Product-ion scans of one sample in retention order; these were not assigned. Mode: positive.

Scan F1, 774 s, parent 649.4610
[122.102,33];
[147.119,42];
[149.058,61];
[167.069,65];
[177.052,37];
[185.076,26];
[193.045,28];
[194.125,29];
[195.061,46];
[213.075,180];
[214.080,66];
[231.091,24];
[235.060,25];
[305.175,29];
[324.122,26];
[367.195,23];
[403.254,26];
[423.199,84];
[424.200,31];
[441.296,22];
[442.302,30];
[477.319,74];
[478.330,29];
[479.254,23];
[535.325,90];
[536.327,44];
[537.338,74];
[538.342,37];
[589.443,100];
[590.444,32];
[591.396,37];
[640.411,28];
[646.438,50];
[647.449,719];
[647.664,32];
[649.466,999]

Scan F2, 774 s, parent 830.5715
[181.049,54];
[215.103,72];
[231.109,73];
[254.110,64];
[260.169,101];
[270.152,60];
[271.143,52];
[277.106,212];
[278.109,50];
[288.157,145];
[289.146,73];
[290.177,63];
[292.159,63];
[295.119,172];
[307.158,54];
[334.166,177];
[337.125,82];
[353.181,72];
[384.247,61];
[421.370,49];
[465.327,54];
[468.278,46];
[515.342,51];
[550.272,55];
[596.423,51];
[607.352,55];
[658.429,48];
[718.450,54];
[719.470,73];
[770.552,113];
[771.564,73];
[773.528,48];
[827.612,47];
[827.653,54];
[828.563,188];
[830.573,999]

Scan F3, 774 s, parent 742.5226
[150.089,82];
[187.074,59];
[205.086,212];
[215.074,59];
[223.096,135];
[233.078,116];
[251.090,832];
[252.091,121];
[262.142,64];
[269.100,371];
[287.114,60];
[290.141,82];
[308.146,141];
[403.206,82];
[438.288,73];
[441.239,82];
[460.271,116];
[463.229,100];
[515.330,141];
[518.284,58];
[519.282,68];
[572.386,130];
[575.352,102];
[627.453,68];
[630.396,84];
[632.408,128];
[635.375,102];
[665.491,75];
[682.495,62];
[684.518,179];
[685.522,198];
[687.487,215];
[739.599,112];
[740.550,84];
[740.628,99];
[742.517,999]

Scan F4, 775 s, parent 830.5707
[108.078,118];
[210.131,58];
[242.157,64];
[249.121,68];
[259.094,56];
[277.107,191];
[278.104,58];
[288.157,110];
[295.118,121];
[334.165,230];
[335.172,87];
[337.138,74];
[352.171,77];
[356.148,59];
[374.160,61];
[401.263,80];
[419.278,85];
[463.296,91];
[481.224,54];
[486.281,101];
[598.403,56];
[656.410,70];
[658.427,97];
[659.434,58];
[708.502,67];
[718.448,77];
[719.461,272];
[770.556,148];
[771.550,159];
[772.561,120];
[774.543,68];
[812.551,56];
[826.582,85];
[827.688,69];
[828.553,317];
[830.574,999]

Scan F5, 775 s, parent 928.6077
[275.147,64];
[289.173,62];
[299.161,62];
[308.164,64];
[323.111,66];
[326.169,104];
[344.186,61];
[372.185,194];
[373.186,81];
[390.190,134];
[391.191,64];
[392.209,66];
[503.237,62];
[565.249,154];
[566.241,66];
[579.891,68];
[593.278,161];
[594.260,69];
[607.255,75];
[609.254,67];
[647.380,78];
[653.297,268];
[654.300,110];
[756.466,61];
[757.474,59];
[757.495,60];
[799.548,113];
[809.603,117];
[843.535,84];
[868.586,209];
[869.585,135];
[870.620,68];
[872.609,86];
[925.668,84];
[926.663,164];
[928.610,999]

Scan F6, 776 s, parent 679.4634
[146.113,73];
[146.982,100];
[153.161,67];
[166.030,66];
[177.121,52];
[181.156,45];
[209.194,78];
[282.279,95];
[283.282,67];
[300.285,89];
[305.225,73];
[308.291,82];
[375.245,352];
[376.259,94];
[455.216,824];
[456.221,108];
[457.230,102];
[567.340,314];
[568.342,170];
[675.417,44];
[675.472,52];
[676.457,138];
[676.534,49];
[677.460,61];
[677.516,86];
[679.464,999]

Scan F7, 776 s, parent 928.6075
[308.167,50];
[317.165,40];
[323.116,47];
[326.176,74];
[328.190,40];
[344.186,166];
[349.179,45];
[354.164,53];
[372.180,136];
[373.190,71];
[390.191,178];
[391.195,75];
[408.208,41];
[503.238,58];
[521.250,53];
[565.242,56];
[566.250,60];
[566.283,67];
[593.274,69];
[594.271,58];
[607.252,97];
[653.298,186];
[654.294,58];
[756.457,41];
[757.484,41];
[799.546,41];
[809.572,83];
[809.613,45];
[847.637,49];
[868.588,102];
[869.605,89];
[885.547,61];
[925.587,44];
[925.653,66];
[926.674,94];
[928.611,999]

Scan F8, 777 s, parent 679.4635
[119.090,67];
[146.983,67];
[172.115,89];
[209.192,47];
[264.270,109];
[309.301,46];
[330.074,46];
[375.250,534];
[376.256,121];
[417.188,67];
[437.200,62];
[449.344,73];
[455.126,70];
[455.217,999];
[456.223,158];
[456.286,60];
[457.219,76];
[472.363,68];
[473.367,87];
[508.362,61];
[509.256,52];
[567.343,244];
[568.341,211];
[569.326,57];
[611.460,57];
[675.550,52];
[676.527,69];
[676.619,47];
[676.943,53];
[677.290,48];
[677.333,103];
[677.453,98];
[677.491,106];
[677.544,174];
[679.468,914]

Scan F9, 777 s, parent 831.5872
[95.089,45];
[125.002,42];
[165.088,63];
[203.113,71];
[231.093,55];
[235.040,43];
[277.102,150];
[288.159,63];
[289.153,61];
[295.118,98];
[308.154,42];
[332.145,63];
[334.168,97];
[401.266,58];
[426.236,55];
[481.236,60];
[482.243,51];
[486.285,53];
[489.238,44];
[538.382,84];
[546.289,55];
[575.332,52];
[656.409,58];
[718.458,60];
[719.471,117];
[720.474,58];
[722.476,47];
[723.488,47];
[769.541,50];
[770.548,62];
[773.510,65];
[774.590,44];
[775.539,42];
[828.557,96];
[829.592,198];
[831.592,999]

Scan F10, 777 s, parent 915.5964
[288.099,87];
[293.102,109];
[351.111,91];
[369.218,94];
[433.227,103];
[477.326,142];
[478.265,94];
[491.241,103];
[503.245,137];
[507.272,83];
[518.235,87];
[531.235,218];
[532.255,133];
[550.245,103];
[559.234,187];
[565.244,97];
[577.275,204];
[578.287,159];
[591.258,524];
[592.262,405];
[593.268,132];
[625.216,149];
[637.302,159];
[639.283,92];
[641.267,85];
[745.483,103];
[792.595,114];
[805.521,87];
[870.558,128];
[911.634,168];
[912.518,95];
[912.639,335];
[913.597,100];
[913.640,160];
[913.840,85];
[915.607,999]

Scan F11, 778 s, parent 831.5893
[146.123,68];
[179.071,44];
[242.149,71];
[249.113,74];
[277.108,108];
[288.159,58];
[289.141,55];
[295.119,68];
[296.129,66];
[306.168,80];
[307.082,74];
[316.151,97];
[318.176,57];
[332.158,60];
[334.176,109];
[335.167,68];
[401.267,72];
[419.273,86];
[426.246,50];
[428.266,44];
[463.297,74];
[510.287,56];
[590.346,59];
[607.340,48];
[658.424,92];
[719.474,144];
[720.480,63];
[770.553,68];
[771.570,78];
[803.462,44];
[827.585,48];
[828.558,64];
[828.631,60];
[829.599,279];
[829.924,52];
[831.593,999]

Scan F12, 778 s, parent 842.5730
[84.906,52];
[116.050,47];
[122.094,74];
[146.114,43];
[149.134,54];
[153.094,51];
[254.156,120];
[273.158,71];
[282.147,43];
[291.156,59];
[300.155,54];
[310.153,47];
[318.168,165];
[328.152,103];
[346.166,201];
[347.170,123];
[364.174,137];
[365.171,62];
[457.229,51];
[491.288,59];
[535.279,44];
[565.246,62];
[584.471,52];
[588.378,59];
[670.437,66];
[722.519,66];
[731.446,51];
[766.829,51];
[782.548,154];
[783.553,140];
[839.484,114];
[839.600,86];
[840.312,58];
[840.511,71];
[840.594,88];
[842.574,999]

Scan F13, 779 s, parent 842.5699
[122.096,31];
[146.117,23];
[153.090,33];
[217.086,24];
[245.115,30];
[255.159,23];
[272.162,38];
[273.147,43];
[282.148,29];
[283.156,24];
[300.158,67];
[301.158,35];
[302.168,28];
[318.170,159];
[319.177,34];
[328.154,90];
[346.167,198];
[347.170,57];
[364.179,90];
[503.255,27];
[558.306,29];
[559.295,24];
[587.360,27];
[610.401,34];
[613.468,22];
[670.427,50];
[671.424,55];
[730.447,53];
[731.431,23];
[782.553,110];
[783.556,51];
[839.504,28];
[839.609,46];
[840.604,35];
[840.640,30];
[842.573,999]

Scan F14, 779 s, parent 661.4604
[136.063,37];
[151.074,22];
[163.155,27];
[197.080,22];
[207.063,27];
[209.124,27];
[225.076,57];
[226.090,28];
[229.189,27];
[247.132,27];
[265.073,18];
[282.280,25];
[307.103,28];
[308.294,34];
[377.194,37];
[378.195,40];
[383.364,22];
[385.143,21];
[387.169,30];
[437.209,58];
[438.226,29];
[489.327,30];
[490.321,21];
[525.380,30];
[546.372,22];
[549.338,149];
[550.347,72];
[551.341,35];
[601.443,37];
[656.348,29];
[657.443,27];
[658.509,50];
[659.420,20];
[659.468,92];
[659.512,47];
[661.464,999]

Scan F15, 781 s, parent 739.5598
[144.100,296];
[195.107,233];
[216.102,225];
[216.138,284];
[223.092,213];
[234.151,363];
[236.146,312];
[244.131,249];
[251.090,359];
[262.148,229];
[308.150,276];
[366.157,304];
[438.313,225];
[448.287,241];
[474.377,205];
[479.334,213];
[500.399,419];
[513.248,261];
[518.288,205];
[520.302,375];
[553.368,213];
[570.364,269];
[572.395,269];
[575.427,513];
[630.403,387];
[631.410,371];
[632.415,782];
[633.420,261];
[682.501,272];
[683.506,229];
[684.521,340];
[735.571,272];
[736.513,312];
[736.601,426];
[737.502,616];
[739.561,999]

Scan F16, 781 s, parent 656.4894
[74.928,89];
[151.072,162];
[157.099,94];
[161.055,100];
[179.070,423];
[180.105,88];
[197.081,155];
[207.066,165];
[225.076,999];
[226.087,63];
[233.087,125];
[244.152,88];
[257.141,67];
[264.121,79];
[278.260,112];
[325.089,131];
[355.210,85];
[375.247,85];
[377.193,91];
[434.252,156];
[437.215,277];
[447.278,82];
[467.338,354];
[468.346,63];
[489.319,143];
[544.370,106];
[545.362,97];
[546.374,246];
[549.338,532];
[550.355,88];
[601.441,182];
[653.473,109];
[654.262,76];
[654.403,85];
[654.478,101];
[656.486,670]

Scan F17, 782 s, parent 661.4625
[133.064,17];
[151.075,13];
[161.059,41];
[162.060,10];
[179.071,43];
[180.071,10];
[189.054,23];
[190.058,9];
[197.081,16];
[207.065,77];
[208.069,9];
[219.128,10];
[225.077,290];
[226.079,31];
[243.085,16];
[265.067,21];
[325.085,11];
[332.191,8];
[333.204,10];
[377.193,83];
[378.199,20];
[437.215,62];
[438.218,21];
[489.318,114];
[490.321,34];
[546.372,24];
[547.383,15];
[549.340,184];
[550.342,54];
[551.347,9];
[601.445,89];
[602.449,42];
[603.443,8];
[658.498,63];
[659.502,52];
[661.466,999]

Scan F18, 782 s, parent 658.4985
[133.064,45];
[151.073,71];
[161.059,135];
[179.071,179];
[180.074,38];
[189.053,59];
[197.081,80];
[207.066,241];
[208.065,41];
[225.075,999];
[226.079,108];
[322.119,31];
[337.207,26];
[355.210,43];
[356.213,25];
[377.193,189];
[419.204,35];
[432.232,55];
[434.257,45];
[437.213,110];
[467.334,71];
[488.314,25];
[489.318,333];
[490.318,55];
[543.248,27];
[544.359,79];
[545.358,37];
[546.374,69];
[547.375,37];
[548.372,24];
[549.342,371];
[550.341,115];
[601.445,290];
[602.448,90];
[656.484,229];
[658.502,351]

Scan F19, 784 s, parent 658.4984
[133.065,58];
[151.078,23];
[161.059,121];
[163.073,32];
[179.070,154];
[189.054,100];
[197.081,74];
[207.065,297];
[208.066,28];
[225.076,999];
[226.079,151];
[243.087,57];
[265.066,32];
[355.208,42];
[356.211,26];
[370.237,22];
[377.192,134];
[378.199,28];
[432.231,45];
[434.250,25];
[437.215,115];
[467.335,55];
[468.340,29];
[489.317,361];
[490.324,61];
[544.360,26];
[546.374,78];
[547.377,27];
[549.339,222];
[550.340,51];
[579.463,34];
[601.442,391];
[602.446,80];
[656.487,146];
[658.498,386]

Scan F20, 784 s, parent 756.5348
[118.094,50];
[122.095,78];
[124.092,43];
[146.115,89];
[228.139,38];
[248.127,40];
[256.129,83];
[265.111,45];
[274.140,85];
[293.157,30];
[302.139,105];
[306.219,42];
[320.151,220];
[321.148,50];
[387.196,34];
[472.266,43];
[473.275,56];
[481.316,30];
[532.278,38];
[584.387,74];
[585.385,55];
[586.389,30];
[644.411,77];
[645.407,39];
[646.398,40];
[676.524,39];
[695.337,62];
[696.507,119];
[697.357,49];
[697.523,74];
[711.381,334];
[712.383,458];
[713.377,182];
[753.514,33];
[753.569,34];
[756.537,999]

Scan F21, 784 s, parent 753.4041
[118.122,44];
[213.140,31];
[228.141,35];
[256.134,80];
[274.139,45];
[292.146,40];
[294.197,31];
[302.135,132];
[317.166,32];
[320.147,155];
[321.151,54];
[339.166,38];
[354.087,32];
[465.245,40];
[472.266,37];
[562.301,35];
[584.389,120];
[644.416,70];
[645.411,45];
[653.303,33];
[693.346,71];
[695.350,114];
[696.352,48];
[696.510,85];
[699.750,36];
[709.380,998];
[709.530,55];
[710.380,775];
[711.378,999];
[712.380,432];
[713.379,117];
[714.386,32];
[749.519,97];
[750.506,75];
[751.404,33];
[751.552,66]

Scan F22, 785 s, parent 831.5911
[210.085,37];
[231.099,36];
[249.107,28];
[259.097,66];
[267.090,85];
[268.083,45];
[277.108,80];
[291.251,35];
[296.141,54];
[316.151,40];
[318.241,43];
[358.163,38];
[375.248,26];
[376.173,29];
[391.286,78];
[401.243,27];
[419.276,37];
[420.287,28];
[463.310,64];
[463.796,41];
[464.296,26];
[487.134,37];
[510.190,35];
[539.234,31];
[551.248,31];
[580.424,39];
[589.322,37];
[607.346,36];
[719.458,154];
[720.465,81];
[721.484,60];
[771.628,26];
[828.541,66];
[829.529,65];
[829.588,91];
[831.593,999]

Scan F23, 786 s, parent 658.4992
[133.061,41];
[151.075,47];
[161.059,68];
[179.068,158];
[180.077,41];
[189.060,40];
[197.080,44];
[207.065,317];
[208.069,32];
[225.076,812];
[226.078,94];
[243.087,43];
[265.071,30];
[322.123,30];
[337.205,34];
[355.208,73];
[377.195,110];
[378.190,31];
[416.244,34];
[434.251,143];
[435.258,51];
[437.213,78];
[467.335,42];
[489.318,276];
[490.320,78];
[546.376,370];
[547.375,127];
[548.377,34];
[549.338,199];
[550.333,37];
[601.443,159];
[602.445,70];
[655.299,47];
[655.506,51];
[656.483,73];
[658.501,999]

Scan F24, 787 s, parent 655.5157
[133.066,130];
[163.072,121];
[190.113,118];
[191.182,193];
[192.140,135];
[207.067,256];
[208.066,198];
[225.077,712];
[226.077,121];
[232.128,154];
[264.115,166];
[282.134,234];
[283.146,128];
[304.105,138];
[308.258,166];
[322.127,166];
[331.261,157];
[337.192,164];
[338.198,186];
[355.210,253];
[371.041,140];
[395.270,111];
[413.307,109];
[416.250,128];
[434.247,379];
[435.253,106];
[467.339,468];
[471.305,154];
[546.377,968];
[547.378,367];
[548.382,109];
[579.455,152];
[652.515,174];
[653.449,150];
[653.462,169];
[653.947,999]

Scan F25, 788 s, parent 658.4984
[151.080,80];
[160.979,51];
[161.060,49];
[179.071,141];
[197.082,48];
[207.064,272];
[225.075,804];
[226.077,99];
[243.083,69];
[319.228,51];
[337.196,73];
[338.199,45];
[377.192,136];
[419.199,45];
[432.235,51];
[434.150,45];
[434.252,97];
[437.222,153];
[445.329,77];
[467.342,69];
[489.315,180];
[490.314,45];
[514.373,48];
[544.356,65];
[546.376,298];
[549.338,261];
[550.340,48];
[580.456,54];
[601.440,154];
[602.442,51];
[655.455,47];
[655.509,94];
[656.488,137];
[656.628,49];
[656.844,47];
[658.501,999]

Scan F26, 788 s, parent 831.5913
[121.101,35];
[239.092,67];
[250.144,29];
[251.112,36];
[263.078,46];
[267.084,72];
[273.246,34];
[285.092,23];
[320.145,23];
[337.114,49];
[357.232,48];
[365.149,36];
[401.266,32];
[419.276,26];
[463.286,28];
[464.311,26];
[545.412,25];
[555.209,24];
[590.375,24];
[607.337,68];
[607.937,38];
[661.481,26];
[718.466,44];
[719.463,64];
[720.475,60];
[721.479,51];
[774.589,39];
[775.527,31];
[827.602,28];
[828.602,56];
[828.710,26];
[829.598,119];
[831.593,999]

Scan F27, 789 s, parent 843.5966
[122.100,70];
[123.097,71];
[123.119,72];
[128.115,53];
[132.091,75];
[155.114,78];
[215.137,70];
[272.172,104];
[300.159,83];
[301.164,62];
[318.185,76];
[323.158,140];
[328.156,74];
[346.171,106];
[391.291,62];
[419.286,63];
[536.208,54];
[542.211,69];
[551.507,55];
[565.246,88];
[650.486,51];
[670.430,70];
[677.436,68];
[731.471,63];
[761.624,55];
[763.637,71];
[782.553,112];
[783.591,169];
[784.579,160];
[785.569,53];
[786.564,75];
[840.511,75];
[840.573,85];
[841.488,62];
[841.680,86];
[843.595,999]

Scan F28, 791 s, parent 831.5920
[123.104,48];
[223.088,29];
[229.163,51];
[239.105,45];
[277.114,52];
[283.081,32];
[285.097,35];
[401.269,36];
[419.277,56];
[455.225,30];
[472.151,34];
[473.156,63];
[500.238,33];
[503.244,35];
[504.175,57];
[516.243,46];
[523.172,30];
[554.212,42];
[605.276,42];
[607.354,77];
[608.354,63];
[661.460,48];
[719.472,231];
[720.494,67];
[721.496,54];
[827.617,59];
[828.629,51];
[829.346,36];
[829.602,159];
[831.598,999]

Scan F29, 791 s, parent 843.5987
[111.122,83];
[116.058,83];
[207.100,50];
[245.121,46];
[245.155,91];
[249.169,77];
[279.138,75];
[300.164,82];
[305.152,87];
[314.279,53];
[328.153,124];
[346.170,170];
[347.181,90];
[352.258,69];
[364.188,49];
[489.284,66];
[505.228,50];
[517.318,56];
[525.188,72];
[547.402,89];
[551.505,95];
[565.240,150];
[584.499,50];
[617.518,48];
[671.440,66];
[731.465,144];
[732.475,60];
[761.615,82];
[782.548,60];
[783.576,157];
[839.580,55];
[840.502,61];
[840.605,177];
[843.605,999]

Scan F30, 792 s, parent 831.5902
[109.039,60];
[234.083,35];
[249.070,39];
[267.085,117];
[267.152,77];
[310.145,91];
[401.266,85];
[419.272,61];
[421.323,42];
[432.293,66];
[446.177,38];
[463.298,101];
[473.156,62];
[475.190,50];
[480.180,42];
[523.188,35];
[524.199,69];
[531.232,80];
[533.223,61];
[554.216,42];
[560.239,38];
[589.345,40];
[719.466,91];
[720.483,41];
[721.494,72];
[828.644,48];
[829.563,45];
[829.594,77];
[831.597,999]

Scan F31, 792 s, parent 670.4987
[134.096,76];
[177.089,65];
[193.120,62];
[265.180,68];
[396.309,76];
[428.242,67];
[446.253,249];
[447.250,96];
[497.370,54];
[555.312,76];
[558.380,267];
[559.381,132];
[629.377,50];
[667.484,140];
[668.330,54];
[668.491,55];
[670.501,999]

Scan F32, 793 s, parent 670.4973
[177.086,110];
[203.073,68];
[239.097,56];
[334.129,52];
[337.232,47];
[391.284,111];
[428.240,113];
[446.246,150];
[446.374,57];
[447.259,101];
[558.372,653];
[559.378,168];
[561.363,50];
[667.471,73];
[670.499,999]

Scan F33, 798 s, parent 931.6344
[259.097,84];
[277.108,127];
[287.090,81];
[299.155,62];
[305.103,165];
[308.172,73];
[323.112,256];
[503.241,117];
[504.253,207];
[563.363,63];
[565.250,230];
[565.352,104];
[566.287,103];
[568.272,70];
[593.278,99];
[594.279,71];
[595.283,66];
[606.254,86];
[607.256,187];
[608.256,77];
[653.303,124];
[654.296,82];
[655.297,137];
[657.242,73];
[693.299,68];
[869.646,89];
[871.627,66];
[872.638,97];
[873.641,69];
[885.553,118];
[886.540,70];
[914.556,70];
[928.689,295];
[929.683,272];
[930.032,73];
[931.639,999]

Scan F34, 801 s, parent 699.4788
[118.126,60];
[159.114,36];
[283.276,47];
[284.200,50];
[311.312,31];
[407.271,47];
[425.357,42];
[454.162,31];
[528.404,32];
[613.443,266];
[614.454,153];
[615.460,50];
[696.595,35];
[696.638,32];
[697.347,34];
[697.452,36];
[697.584,56];
[699.483,999]

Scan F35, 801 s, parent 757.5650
[149.042,143];
[172.115,68];
[227.023,83];
[239.093,86];
[282.047,62];
[299.062,80];
[300.068,47];
[320.152,52];
[345.973,82];
[359.029,80];
[371.097,88];
[376.227,46];
[429.087,98];
[431.248,142];
[432.230,62];
[471.326,56];
[474.385,76];
[476.006,68];
[503.102,102];
[515.372,95];
[515.444,76];
[517.383,83];
[534.330,94];
[543.377,73];
[544.372,66];
[584.408,79];
[645.447,183];
[646.448,79];
[696.345,56];
[713.381,47];
[753.595,72];
[754.539,49];
[754.597,52];
[754.710,83];
[755.583,92];
[757.568,999]

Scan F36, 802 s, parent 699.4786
[146.120,57];
[311.290,56];
[457.314,69];
[461.333,62];
[527.405,93];
[529.415,52];
[613.442,202];
[614.452,194];
[615.453,49];
[667.484,56];
[696.507,57];
[696.565,123];
[697.512,95];
[699.480,999]

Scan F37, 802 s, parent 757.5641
[145.106,55];
[146.111,93];
[149.046,43];
[175.157,80];
[223.060,49];
[245.170,61];
[281.048,83];
[285.008,70];
[299.058,68];
[312.278,61];
[355.071,120];
[360.042,43];
[371.115,83];
[376.237,54];
[403.260,68];
[421.214,62];
[431.259,90];
[432.235,44];
[433.242,84];
[515.380,169];
[516.373,54];
[533.331,45];
[543.374,41];
[561.389,67];
[645.439,164];
[646.433,125];
[712.374,70];
[753.557,45];
[753.600,76];
[754.587,71];
[755.491,63];
[755.595,78];
[757.568,999]

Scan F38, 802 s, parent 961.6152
[267.106,52];
[275.114,79];
[299.172,57];
[303.125,138];
[304.116,57];
[314.119,71];
[321.129,54];
[331.124,70];
[332.181,52];
[349.130,266];
[350.137,64];
[367.143,162];
[376.222,52];
[392.297,83];
[406.179,54];
[462.242,57];
[591.296,71];
[616.373,56];
[789.490,63];
[790.477,56];
[841.582,67];
[846.543,76];
[898.641,86];
[899.643,123];
[900.635,68];
[901.606,151];
[902.598,131];
[903.598,94];
[957.540,112];
[957.653,151];
[958.535,96];
[958.658,696];
[959.349,70];
[959.427,63];
[959.673,714];
[961.628,999]

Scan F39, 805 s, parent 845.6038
[201.174,74];
[234.156,47];
[235.094,117];
[305.146,142];
[403.301,70];
[407.292,101];
[444.186,58];
[478.204,60];
[488.187,107];
[503.257,109];
[506.307,78];
[511.268,75];
[538.217,135];
[551.508,79];
[552.496,90];
[553.508,78];
[565.250,81];
[566.249,69];
[618.419,47];
[622.379,107];
[732.484,46];
[733.483,123];
[734.493,78];
[761.614,61];
[775.529,74];
[777.551,50];
[780.544,46];
[783.602,67];
[784.583,46];
[817.517,70];
[841.504,60];
[841.637,56];
[842.640,107];
[843.536,150];
[843.617,419];
[845.611,999]

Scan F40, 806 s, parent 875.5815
[231.104,109];
[255.109,61];
[259.098,133];
[277.109,191];
[278.107,85];
[287.095,85];
[287.142,70];
[288.156,68];
[305.103,200];
[306.107,61];
[323.113,517];
[362.164,85];
[374.200,112];
[375.203,78];
[379.177,124];
[408.308,56];
[420.202,99];
[488.338,83];
[500.180,68];
[591.302,73];
[595.256,151];
[639.290,56];
[649.332,58];
[703.430,161];
[704.458,69];
[760.497,92];
[763.455,69];
[812.618,62];
[813.604,85];
[815.573,216];
[816.560,107];
[871.614,56];
[871.676,80];
[872.625,534];
[873.622,422];
[875.585,999]

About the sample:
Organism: Cyanobacteria
Mass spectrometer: maXis
Preparation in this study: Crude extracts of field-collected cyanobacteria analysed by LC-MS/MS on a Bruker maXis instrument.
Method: maXis LC-MS/MS
Material: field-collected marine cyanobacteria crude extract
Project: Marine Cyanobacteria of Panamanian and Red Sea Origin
